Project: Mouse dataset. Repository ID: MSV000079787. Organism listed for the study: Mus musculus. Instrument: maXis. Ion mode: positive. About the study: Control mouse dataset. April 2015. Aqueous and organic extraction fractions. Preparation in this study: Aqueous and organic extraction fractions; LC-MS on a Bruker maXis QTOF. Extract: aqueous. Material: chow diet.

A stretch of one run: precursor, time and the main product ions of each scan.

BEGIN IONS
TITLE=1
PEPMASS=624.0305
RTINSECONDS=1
622.028 100
540.005 11
477.989 5
558.015 4
624.031 3
455.985 2
393.969 2
475.991 2
END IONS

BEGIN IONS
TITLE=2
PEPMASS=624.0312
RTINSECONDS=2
622.028 100
540.004 10
477.987 4
558.015 3
393.971 3
475.990 2
624.032 2
455.987 2
END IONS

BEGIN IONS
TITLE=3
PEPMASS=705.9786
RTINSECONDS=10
644.011 100
602.031 46
705.974 29
645.011 21
622.029 19
503.188 13
553.499 12
603.007 12
685.974 12
425.869 11
588.985 11
665.980 11
549.890 11
616.447 11
558.017 11
645.778 11
352.952 10
437.422 10
637.994 10
639.965 10
681.947 9
421.977 9
END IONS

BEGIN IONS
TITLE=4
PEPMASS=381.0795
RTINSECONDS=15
381.079 100
203.052 43
379.113 25
54.002 9
118.086 8
201.013 7
143.016 7
296.070 7
204.057 6
244.915 5
200.946 5
188.027 5
179.018 5
155.018 4
170.016 4
124.990 4
272.976 4
143.033 4
233.044 4
173.027 4
219.028 4
172.015 4
END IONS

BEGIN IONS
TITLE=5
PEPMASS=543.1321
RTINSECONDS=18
543.132 100
381.078 37
365.105 35
245.048 12
383.080 8
541.176 6
201.933 5
272.060 5
366.103 5
204.927 4
232.112 4
167.020 4
156.016 4
382.074 4
232.053 4
316.107 4
367.049 4
218.928 4
233.049 4
318.083 4
263.062 4
202.025 4
END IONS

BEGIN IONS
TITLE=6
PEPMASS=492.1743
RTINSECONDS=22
150.058 100
133.032 53
104.053 24
151.061 8
102.055 5
152.056 3
134.034 3
135.027 3
105.055 2
END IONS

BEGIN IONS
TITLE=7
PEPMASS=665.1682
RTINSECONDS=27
665.166 100
365.104 16
622.027 12
381.074 8
245.045 6
366.106 5
221.103 5
354.053 5
543.120 5
203.046 5
232.047 4
322.058 4
305.075 4
156.037 4
527.150 4
126.053 4
133.029 4
136.074 4
321.101 4
335.076 4
320.042 4
325.095 4
END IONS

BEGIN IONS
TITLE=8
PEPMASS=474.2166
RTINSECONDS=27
132.102 100
294.098 17
276.089 16
150.059 15
133.105 13
133.031 13
152.070 10
228.073 8
133.059 8
277.092 8
196.075 7
127.040 6
145.051 6
130.069 6
130.084 6
232.983 6
456.168 6
258.081 6
135.027 5
243.171 5
97.031 5
208.057 5
END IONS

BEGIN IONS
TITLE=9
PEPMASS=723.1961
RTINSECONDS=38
381.079 100
365.104 18
382.082 16
383.080 13
384.083 3
366.105 3
END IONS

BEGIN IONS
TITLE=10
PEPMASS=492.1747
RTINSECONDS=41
150.058 100
133.031 45
104.053 29
148.059 8
151.060 6
102.055 6
152.055 6
365.099 4
134.036 3
130.050 3
136.062 3
147.114 3
127.040 2
135.028 2
245.047 2
145.047 2
END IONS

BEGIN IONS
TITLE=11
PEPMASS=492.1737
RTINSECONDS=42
150.058 100
133.031 45
104.053 22
148.059 10
151.060 9
102.055 6
152.055 5
134.036 4
130.048 3
243.167 3
245.049 3
145.048 2
263.058 2
135.028 2
244.062 2
END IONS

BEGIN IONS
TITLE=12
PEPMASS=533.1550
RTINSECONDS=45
281.070 100
272.065 64
191.037 64
200.043 62
362.096 40
143.115 40
273.077 31
245.045 31
263.060 28
132.099 28
189.123 27
264.077 27
321.049 22
353.095 22
183.047 21
150.056 20
220.116 20
209.046 18
161.017 18
365.105 17
282.072 17
192.050 17
END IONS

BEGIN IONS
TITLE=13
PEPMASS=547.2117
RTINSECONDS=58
188.070 100
205.097 29
146.059 15
189.073 12
206.100 7
159.090 4
144.080 4
147.061 3
170.059 2
118.066 2
END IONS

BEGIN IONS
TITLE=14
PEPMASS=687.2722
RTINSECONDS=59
188.070 100
205.096 32
189.071 18
146.058 18
206.099 10
144.079 4
132.080 4
170.060 4
190.076 4
159.091 3
164.035 3
182.041 3
142.064 3
147.068 3
165.038 3
333.079 2
483.171 2
145.045 2
195.073 2
150.066 2
137.061 2
365.107 2
END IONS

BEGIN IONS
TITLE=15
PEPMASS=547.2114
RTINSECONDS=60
188.070 100
205.096 31
189.073 18
146.058 17
159.090 6
147.060 3
144.079 3
545.278 2
132.080 2
206.097 2
327.118 2
END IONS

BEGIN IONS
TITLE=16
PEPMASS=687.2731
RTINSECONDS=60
188.070 100
205.096 45
146.060 12
189.073 10
206.100 10
159.090 7
527.154 7
190.075 5
164.036 4
347.126 4
465.104 4
118.067 4
623.020 4
132.081 4
365.098 4
344.050 4
466.189 4
182.042 3
278.131 3
127.037 3
390.061 3
622.038 3
END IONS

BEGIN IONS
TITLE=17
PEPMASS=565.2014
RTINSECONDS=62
188.070 100
205.096 23
146.060 13
189.073 12
206.098 6
159.092 3
144.080 3
147.063 3
143.070 3
190.072 2
END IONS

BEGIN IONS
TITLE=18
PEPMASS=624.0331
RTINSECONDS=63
622.029 100
540.005 14
477.988 7
558.015 5
475.992 3
393.969 3
624.034 3
455.986 3
413.975 3
188.070 2
331.953 2
415.972 2
END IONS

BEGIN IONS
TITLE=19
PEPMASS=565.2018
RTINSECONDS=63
188.070 100
205.096 22
189.073 18
146.059 12
144.079 7
132.078 5
190.076 4
147.063 3
159.091 3
143.068 3
206.098 2
END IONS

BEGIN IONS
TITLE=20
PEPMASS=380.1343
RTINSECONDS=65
254.100 100
140.046 82
155.070 73
378.113 69
199.059 62
137.058 58
236.088 58
147.045 54
188.068 51
151.040 51
220.116 41
146.062 36
217.099 27
134.061 26
123.042 25
162.056 24
319.100 24
192.064 24
95.051 23
233.027 23
141.051 23
169.055 23
END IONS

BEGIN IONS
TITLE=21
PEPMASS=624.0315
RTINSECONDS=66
622.028 100
540.004 11
477.987 5
558.014 4
624.033 3
475.992 2
455.987 2
393.966 2
415.971 2
END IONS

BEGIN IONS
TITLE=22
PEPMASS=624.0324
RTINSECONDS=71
622.028 100
540.004 12
477.988 5
558.018 4
475.993 3
624.033 3
393.970 3
541.010 2
455.986 2
END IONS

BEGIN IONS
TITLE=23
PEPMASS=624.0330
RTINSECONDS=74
622.028 100
540.005 12
477.987 5
624.032 3
475.993 3
558.016 3
393.970 3
455.985 2
541.007 2
END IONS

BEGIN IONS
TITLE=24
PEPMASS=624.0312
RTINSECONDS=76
622.028 100
540.005 13
477.988 5
558.015 4
475.991 3
624.033 3
393.970 3
455.986 2
413.976 2
END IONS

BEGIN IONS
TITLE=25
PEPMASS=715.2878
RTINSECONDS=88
295.128 100
166.086 78
120.080 27
278.102 18
296.131 14
232.095 9
167.088 6
186.090 5
121.083 4
130.051 3
279.104 3
297.134 3
131.048 3
149.060 2
END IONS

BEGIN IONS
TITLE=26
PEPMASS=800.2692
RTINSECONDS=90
295.127 100
166.085 90
296.131 24
120.080 15
278.098 10
167.089 9
232.099 7
121.084 5
186.087 5
277.117 5
443.152 5
149.057 4
130.048 3
209.078 3
279.102 3
251.090 3
798.259 3
297.136 2
495.593 2
114.059 2
176.071 2
679.056 2
END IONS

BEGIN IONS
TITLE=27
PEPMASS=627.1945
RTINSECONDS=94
351.087 100
166.085 90
624.029 79
333.075 73
295.128 62
625.023 50
625.211 41
188.068 40
232.095 35
204.034 29
167.090 28
127.035 27
296.131 25
352.079 21
243.069 20
113.022 20
145.052 19
205.090 19
541.997 19
175.117 18
120.083 18
627.204 18
END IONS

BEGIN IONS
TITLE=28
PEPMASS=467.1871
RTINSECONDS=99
467.187 100
287.128 10
147.046 9
465.190 9
195.048 8
340.119 7
240.128 6
127.038 6
317.120 6
449.177 6
203.051 6
162.050 5
166.086 5
217.108 5
186.090 5
202.061 5
102.052 5
305.082 5
205.054 5
419.772 5
429.149 5
448.282 5
END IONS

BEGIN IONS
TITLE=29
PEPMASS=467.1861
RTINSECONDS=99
467.186 100
287.124 12
166.083 12
129.105 12
147.042 10
448.157 10
183.112 9
265.155 9
366.693 9
449.176 9
162.054 8
347.128 8
146.062 7
344.686 7
304.121 7
450.180 7
136.063 7
203.145 7
394.113 6
158.081 6
317.113 6
144.037 6
END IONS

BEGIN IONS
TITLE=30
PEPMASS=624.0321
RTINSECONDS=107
622.028 100
540.004 11
477.987 4
558.014 3
624.033 3
393.970 3
475.991 3
END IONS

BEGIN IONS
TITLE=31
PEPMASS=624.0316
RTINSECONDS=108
622.028 100
540.004 11
477.989 4
558.013 3
393.969 3
475.991 3
624.031 2
455.986 2
END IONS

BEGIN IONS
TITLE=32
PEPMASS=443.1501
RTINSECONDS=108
443.149 100
295.090 35
235.065 20
265.144 19
231.094 16
139.048 16
247.130 16
144.083 15
354.089 14
180.066 13
217.048 13
114.066 12
232.058 12
292.077 12
187.028 12
337.145 12
184.158 11
216.104 11
272.164 11
277.111 11
280.141 11
424.093 11
END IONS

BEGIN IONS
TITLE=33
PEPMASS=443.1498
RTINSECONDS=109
443.149 100
295.090 57
201.002 20
136.074 20
147.050 18
145.098 18
228.131 17
114.067 17
296.097 17
352.092 16
224.095 16
395.093 16
144.077 16
325.032 15
163.036 15
187.121 15
120.043 14
308.142 14
261.083 14
291.134 13
217.099 13
223.098 12
END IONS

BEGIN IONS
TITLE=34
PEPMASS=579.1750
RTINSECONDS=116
255.063 100
417.118 33
579.183 31
256.065 22
447.146 20
418.119 10
226.021 9
565.357 9
173.093 9
313.115 8
110.070 8
128.072 8
436.195 8
365.107 8
269.074 8
431.151 7
279.083 7
385.961 7
213.126 7
247.066 7
379.068 6
282.327 6
END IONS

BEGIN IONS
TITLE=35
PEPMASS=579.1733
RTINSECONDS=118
255.064 100
417.113 22
256.067 19
418.121 9
147.044 7
297.071 6
522.200 6
144.077 5
195.115 5
342.100 5
408.766 5
184.075 5
447.138 5
389.201 4
401.053 4
404.132 4
440.533 4
345.123 4
390.101 4
159.063 4
257.073 4
570.774 4
END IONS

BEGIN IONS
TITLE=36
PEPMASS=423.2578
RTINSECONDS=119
213.124 100
120.078 33
310.176 28
183.145 26
129.105 22
249.129 22
116.068 22
195.110 20
248.087 20
156.066 20
130.085 19
214.127 18
234.988 18
336.992 18
167.117 18
166.088 18
110.069 17
245.122 17
181.026 16
211.142 16
184.102 16
232.094 16
END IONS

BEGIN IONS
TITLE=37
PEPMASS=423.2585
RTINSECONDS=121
213.120 100
310.179 54
166.085 51
120.080 43
211.143 42
183.149 32
130.052 30
295.130 30
177.053 27
211.068 25
188.069 25
218.087 24
116.069 23
146.064 23
226.152 22
235.114 22
121.082 22
165.050 22
168.064 22
208.056 20
201.093 20
278.108 20
END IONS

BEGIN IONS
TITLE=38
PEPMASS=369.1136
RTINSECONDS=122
177.054 100
145.026 94
147.042 48
162.051 24
129.101 23
137.060 23
181.044 23
136.075 22
272.019 21
178.056 20
222.123 20
290.154 20
232.090 20
156.064 18
149.058 18
240.130 17
126.093 16
163.040 16
310.112 16
230.133 15
168.078 15
369.118 15
END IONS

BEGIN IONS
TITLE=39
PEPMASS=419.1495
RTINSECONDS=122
151.038 100
419.150 58
357.148 18
163.037 12
359.141 12
152.037 11
275.105 10
116.065 9
147.045 9
129.106 8
401.125 7
305.065 7
303.118 6
125.063 6
252.115 6
205.111 6
242.008 6
402.123 6
130.048 6
245.074 6
257.107 6
119.049 6
END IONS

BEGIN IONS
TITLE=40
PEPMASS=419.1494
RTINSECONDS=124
151.038 100
419.150 92
275.108 22
141.017 19
357.150 19
359.134 16
152.040 14
292.176 14
147.041 13
358.169 11
175.079 11
153.045 10
168.008 10
219.071 10
146.059 10
102.053 9
163.040 9
137.060 9
417.162 9
144.013 8
181.047 8
205.091 8
END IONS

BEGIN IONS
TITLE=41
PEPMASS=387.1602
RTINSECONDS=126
387.162 100
147.045 25
147.110 22
240.187 21
171.076 18
163.044 17
203.070 16
185.078 16
114.068 15
304.155 15
74.945 14
145.035 14
175.078 14
177.053 14
171.111 14
151.050 14
132.070 12
307.115 12
320.067 12
192.980 11
209.115 11
137.063 11
END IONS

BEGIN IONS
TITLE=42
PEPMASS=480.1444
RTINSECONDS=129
480.148 100
312.131 15
396.191 14
401.127 12
251.133 12
393.059 12
232.990 12
309.084 11
299.088 11
181.052 10
230.130 10
478.169 10
145.029 10
166.087 9
264.082 9
354.183 9
126.057 9
159.095 9
186.084 9
207.101 9
429.256 9
163.061 9
END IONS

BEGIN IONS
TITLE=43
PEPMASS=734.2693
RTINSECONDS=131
125.059 100
203.090 76
205.071 38
127.038 28
185.079 25
366.103 24
114.068 23
622.024 23
143.068 22
145.058 22
348.119 21
97.029 21
188.064 20
467.229 19
252.071 18
645.138 18
502.505 17
132.067 16
168.070 16
559.819 16
295.134 16
321.147 16
END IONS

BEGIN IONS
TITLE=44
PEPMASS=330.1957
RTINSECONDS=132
156.075 100
110.070 68
157.078 32
187.140 27
155.122 20
173.128 18
197.072 17
149.062 17
198.032 17
305.027 17
273.002 15
215.136 15
139.036 15
242.098 15
153.058 14
146.060 14
304.152 14
201.058 13
176.991 13
206.124 13
100.081 13
162.049 13
END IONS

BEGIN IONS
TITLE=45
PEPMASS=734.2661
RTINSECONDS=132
125.059 100
203.092 73
114.067 34
365.096 27
185.081 25
143.066 21
204.096 21
163.037 19
732.306 18
604.268 18
205.072 17
622.012 17
644.000 17
304.162 17
334.093 16
435.081 16
565.503 16
388.157 16
119.859 15
499.234 15
181.045 15
230.021 15
END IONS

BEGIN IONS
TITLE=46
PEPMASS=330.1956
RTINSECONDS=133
156.075 100
110.068 39
255.142 32
157.078 29
173.125 29
152.071 27
201.124 23
170.137 23
301.178 23
147.043 22
169.132 22
98.060 21
204.110 21
167.117 20
126.054 20
244.163 20
174.046 19
244.109 19
259.097 18
136.074 18
158.063 17
188.069 17
END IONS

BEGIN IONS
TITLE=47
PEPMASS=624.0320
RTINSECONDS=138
622.029 100
540.005 12
477.989 6
558.016 4
475.992 3
393.969 3
624.032 3
455.985 2
415.973 2
413.976 2
END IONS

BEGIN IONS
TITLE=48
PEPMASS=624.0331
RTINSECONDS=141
622.029 100
540.005 11
477.989 5
558.016 3
393.970 3
475.993 3
624.029 3
455.985 2
END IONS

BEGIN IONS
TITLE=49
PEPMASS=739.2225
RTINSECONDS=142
677.223 100
678.225 51
545.199 37
739.224 31
561.168 30
622.010 28
155.030 27
644.016 26
621.196 25
579.196 25
185.056 24
657.264 24
203.100 24
494.259 24
329.168 23
129.100 22
721.211 22
588.290 22
460.209 21
315.134 21
508.901 21
217.079 20
END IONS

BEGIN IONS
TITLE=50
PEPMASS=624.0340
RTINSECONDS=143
622.029 100
540.006 11
477.988 4
475.993 3
558.017 3
624.030 2
393.969 2
541.006 2
END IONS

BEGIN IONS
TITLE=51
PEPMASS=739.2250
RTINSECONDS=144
677.217 100
622.036 36
721.230 36
643.994 30
241.078 28
678.228 27
739.228 24
621.193 22
723.224 22
396.148 22
561.177 21
245.079 20
488.137 19
345.088 19
562.163 18
323.119 18
409.930 17
394.143 17
614.966 17
188.071 17
368.685 17
397.113 17
END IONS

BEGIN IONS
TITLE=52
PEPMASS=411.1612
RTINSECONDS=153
411.162 100
127.041 38
184.070 29
203.052 28
230.139 26
120.084 25
156.079 23
110.069 23
136.075 23
267.100 22
201.022 19
126.053 17
147.042 16
227.116 16
148.054 15
229.153 15
164.084 15
130.101 15
207.108 15
217.081 14
104.107 14
247.053 14
END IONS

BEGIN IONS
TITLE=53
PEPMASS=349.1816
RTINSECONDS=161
349.182 100
329.116 11
211.087 8
311.097 7
154.063 5
129.100 5
254.084 5
224.087 5
188.068 5
283.108 5
239.080 4
180.079 4
151.071 4
200.066 4
185.112 4
184.123 4
347.130 4
125.062 4
331.123 4
194.095 4
247.089 4
244.104 4
END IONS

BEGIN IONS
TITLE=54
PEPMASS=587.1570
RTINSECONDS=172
587.157 100
461.123 39
399.123 16
329.083 15
129.104 10
462.121 9
183.147 8
317.083 8
211.142 8
443.113 8
525.162 7
181.048 7
267.081 7
149.019 6
430.135 6
480.215 6
477.180 6
197.130 5
201.120 5
212.146 5
226.154 5
277.123 5
END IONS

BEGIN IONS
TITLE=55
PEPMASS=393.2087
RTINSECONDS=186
393.210 100
110.071 11
155.082 11
129.101 11
219.060 11
105.034 11
136.041 9
182.130 9
163.042 9
258.155 9
147.113 8
106.035 7
136.079 7
249.122 7
303.084 7
349.084 6
391.155 6
192.104 6
211.090 6
232.094 6
377.140 6
186.088 6
END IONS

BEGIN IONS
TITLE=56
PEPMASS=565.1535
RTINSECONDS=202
379.078 100
409.091 79
391.080 65
337.069 59
427.102 52
397.091 50
177.054 43
325.070 43
511.121 39
349.069 37
433.092 37
295.058 35
361.068 31
307.059 30
439.100 28
529.132 28
445.102 27
469.112 27
403.082 26
355.080 25
493.112 25
451.101 23
END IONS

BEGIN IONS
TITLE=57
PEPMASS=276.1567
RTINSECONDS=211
265.085 100
263.069 99
157.108 36
235.076 33
219.078 27
114.102 26
237.091 23
98.062 22
181.061 21
266.086 21
247.078 21
207.078 21
178.078 20
201.070 18
248.077 18
191.086 17
209.098 17
131.125 16
170.059 15
143.048 15
230.078 14
218.072 13
END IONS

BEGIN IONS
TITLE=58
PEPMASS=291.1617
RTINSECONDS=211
278.057 100
263.070 84
235.072 83
277.085 58
189.053 49
234.067 41
157.105 40
174.022 39
114.103 39
131.130 35
280.062 35
201.060 34
262.058 34
156.067 31
188.076 31
255.059 29
265.080 29
267.101 29
285.078 27
113.083 26
233.028 24
98.062 23
END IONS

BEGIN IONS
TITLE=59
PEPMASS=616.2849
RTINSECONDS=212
147.042 100
532.241 78
289.154 63
150.090 62
220.095 61
616.278 58
163.038 54
291.171 54
562.259 49
234.132 47
216.122 46
129.102 42
416.213 41
102.054 39
454.234 38
204.103 37
180.099 36
398.215 35
155.082 32
613.368 31
382.212 31
434.229 31
END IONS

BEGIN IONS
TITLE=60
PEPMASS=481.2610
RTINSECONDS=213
481.260 100
129.101 16
230.134 11
120.080 10
240.137 9
478.212 8
219.110 8
177.054 7
370.219 7
147.082 7
479.255 7
184.071 7
442.729 7
189.091 6
309.101 6
218.053 6
275.102 6
181.046 6
187.074 6
192.106 6
112.087 6
247.107 6
END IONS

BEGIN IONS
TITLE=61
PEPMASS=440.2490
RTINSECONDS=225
147.044 100
206.117 98
184.072 96
440.248 54
119.050 36
204.102 36
223.141 34
292.203 32
148.045 24
294.216 24
277.191 23
177.054 22
185.079 21
245.128 21
110.071 20
221.128 19
201.055 18
104.108 18
201.121 18
165.111 18
182.079 18
295.222 18
END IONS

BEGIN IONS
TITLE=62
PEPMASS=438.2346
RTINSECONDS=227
204.100 100
147.044 79
292.201 58
184.071 58
275.176 24
206.114 23
323.091 22
256.060 20
438.228 20
205.104 19
293.202 15
110.069 15
422.154 14
294.215 14
296.105 14
119.048 12
166.059 12
148.046 12
181.047 11
141.064 11
277.187 11
327.179 11
END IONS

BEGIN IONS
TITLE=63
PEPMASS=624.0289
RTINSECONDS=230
622.029 100
540.005 12
477.989 5
558.017 4
475.993 3
624.033 3
393.971 2
413.976 2
455.986 2
415.971 2
END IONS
